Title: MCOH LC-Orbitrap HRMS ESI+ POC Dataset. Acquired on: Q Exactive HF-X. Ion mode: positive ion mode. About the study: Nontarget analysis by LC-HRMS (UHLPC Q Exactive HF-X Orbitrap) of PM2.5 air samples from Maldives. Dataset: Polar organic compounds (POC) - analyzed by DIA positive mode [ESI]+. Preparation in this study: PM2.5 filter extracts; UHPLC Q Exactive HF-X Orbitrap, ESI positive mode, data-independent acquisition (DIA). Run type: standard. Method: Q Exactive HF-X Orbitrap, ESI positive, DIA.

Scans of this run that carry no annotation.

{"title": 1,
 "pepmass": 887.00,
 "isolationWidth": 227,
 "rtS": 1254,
 "mz": [167.056,91.063,73.047,239.096,299.062,237.080,95.090,225.043,81.077,109.102,128.954,149.045,198.975,359.029,83.093,285.010,184.074,97.105],
 "intensity": [9999,9906,6547,5844,5576,5009,4648,4167,3686,3069,3051,2905,2663,2600,2593,2391,2353,2046]}

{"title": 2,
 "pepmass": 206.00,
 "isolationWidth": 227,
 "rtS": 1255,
 "mz": [100.116,78.999,107.051,62.982,55.055,98.988,95.054,83.093,91.060,59.050,79.059,53.039,101.118,57.070,51.023,149.060,67.054,81.077],
 "intensity": [9999,2976,2173,2126,2019,1492,1369,853,839,827,726,635,626,621,573,560,555,544]}

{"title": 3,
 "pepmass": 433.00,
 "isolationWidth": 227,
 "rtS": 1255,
 "mz": [107.051,55.055,100.116,149.060,167.071,57.070,83.093,98.988,419.353,81.077,67.054,163.112,95.090,182.154,210.149,69.070,111.044,108.054],
 "intensity": [9999,6713,4543,3830,2790,2225,1997,1981,1721,1350,1183,1147,940,917,914,886,779,778]}

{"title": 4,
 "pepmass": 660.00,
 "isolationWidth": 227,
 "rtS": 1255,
 "mz": [107.051,100.116,553.460,182.154,167.071,419.353,149.060,57.070,210.149,554.464,83.093,55.055,95.090,209.165,81.077,69.070,163.112,603.536],
 "intensity": [9999,9799,7182,5009,4738,4074,3996,3596,3161,2754,2673,2522,2478,2253,2184,2118,1604,1516]}

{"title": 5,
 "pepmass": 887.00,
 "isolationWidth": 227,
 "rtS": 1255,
 "mz": [167.056,91.063,73.047,239.096,299.062,237.080,95.090,225.044,81.077,109.102,359.029,128.954,149.045,198.975,285.010,83.093,184.074,97.105],
 "intensity": [9999,9599,5981,5751,5556,5009,4301,4123,3320,2934,2793,2741,2485,2389,2341,2290,2278,1733]}

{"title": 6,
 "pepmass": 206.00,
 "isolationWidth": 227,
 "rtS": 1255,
 "mz": [100.116,78.999,62.982,107.051,55.055,98.988,95.054,83.093,91.060,79.059,59.050,53.039,101.118,57.070,67.054,51.023,149.024,149.060],
 "intensity": [9999,2793,2252,1926,1881,1400,1369,942,854,740,707,676,582,560,550,542,542,529]}

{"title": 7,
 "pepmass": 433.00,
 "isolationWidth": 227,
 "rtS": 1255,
 "mz": [107.051,55.055,100.116,149.060,167.071,419.353,83.093,57.070,98.988,81.077,210.149,163.112,95.090,67.054,182.154,69.070,71.086,91.060],
 "intensity": [9999,5991,4736,4257,2971,2296,2129,2099,1910,1383,1207,1149,1131,1105,1077,1002,817,727]}

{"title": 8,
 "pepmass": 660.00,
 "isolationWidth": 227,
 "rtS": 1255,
 "mz": [100.116,107.051,553.460,167.071,182.154,419.352,149.060,57.070,210.149,554.463,55.055,83.093,209.165,81.077,95.090,69.070,163.112,67.054],
 "intensity": [9999,8974,7255,4941,4702,4260,4108,3335,3144,2973,2573,2452,2076,2069,2069,2041,1576,1448]}

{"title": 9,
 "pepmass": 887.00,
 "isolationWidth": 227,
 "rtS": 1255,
 "mz": [167.056,91.063,73.047,239.095,299.062,237.080,95.090,225.043,81.077,109.101,128.954,149.045,359.029,198.975,83.093,285.010,184.074,97.105],
 "intensity": [9999,9584,5986,5356,5180,5165,4079,3776,3213,2885,2802,2773,2447,2403,2228,2208,2042,1806]}

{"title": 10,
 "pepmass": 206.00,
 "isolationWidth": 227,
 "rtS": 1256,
 "mz": [100.116,78.999,55.055,62.982,107.051,98.988,95.054,83.093,79.059,91.060,53.039,101.118,59.050,57.070,65.039,149.060,51.023,81.077],
 "intensity": [9999,3247,2236,2234,1913,1665,1359,964,854,826,729,702,651,623,597,567,552,538]}

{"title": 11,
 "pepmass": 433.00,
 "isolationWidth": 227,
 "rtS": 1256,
 "mz": [107.051,55.055,100.116,149.060,167.071,57.070,83.093,98.988,419.353,81.077,67.054,95.090,210.149,163.112,69.070,182.154,71.086,111.044],
 "intensity": [9999,6381,5156,4077,2998,2308,2130,2130,2125,1382,1278,1224,1155,1126,1070,1017,881,866]}

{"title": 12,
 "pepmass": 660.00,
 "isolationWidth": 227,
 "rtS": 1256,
 "mz": [100.116,107.051,553.460,182.154,167.071,419.353,149.060,57.070,210.149,554.464,83.093,55.055,95.090,209.165,69.070,81.077,67.054,163.112],
 "intensity": [9999,8842,7265,4826,4328,3991,3650,3293,3235,2734,2512,2405,2108,2027,1975,1961,1439,1410]}
